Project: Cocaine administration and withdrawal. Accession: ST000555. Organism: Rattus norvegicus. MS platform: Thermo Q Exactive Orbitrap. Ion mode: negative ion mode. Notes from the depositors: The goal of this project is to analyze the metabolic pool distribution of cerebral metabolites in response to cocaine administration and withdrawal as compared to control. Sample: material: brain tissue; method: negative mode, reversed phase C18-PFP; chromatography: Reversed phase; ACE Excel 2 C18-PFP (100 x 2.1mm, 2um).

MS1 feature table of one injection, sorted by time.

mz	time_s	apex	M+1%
891.1	330	2.0e4	-
480.6	330	1.9e4	-
591.1	330	1.9e4	-
945.2	330	1.7e4	-
705.5	330	1.2e4	-
85.1	330	1.1e4	-
728.3	330	1.1e4	-
781.8	330	9.6e3	-
487.2	330	9.1e3	-
165.1	330	7.1e3	-
530.7	330	6.5e3	-
547.7	331	4.0e4	-
381.0	331	3.2e4	-
950.7	331	3.0e4	-
945.6	331	2.9e4	-
561.4	331	2.7e4	-
221.1	331	2.6e4	-
971.3	331	2.5e4	61
541.0	331	2.5e4	-
974.6	331	2.3e4	-
922.7	331	2.3e4	-
629.3	331	2.3e4	-
878.1	331	2.0e4	-
580.9	331	1.9e4	-
916.4	331	1.9e4	-
742.6	331	1.7e4	-
928.5	331	1.7e4	56
867.4	331	1.7e4	74
769.9	331	1.6e4	-
510.5	331	1.3e4	-
996.5	331	1.3e4	-
516.0	331	1.1e4	-
772.0	331	1.1e4	-
853.5	331	9.7e3	-
437.5	331	8.0e3	-
201.3	331	7.2e3	-
803.6	331	6.9e3	-
237.2	331	4.8e4	-
918.0	331	2.8e4	-
964.2	331	2.8e4	-
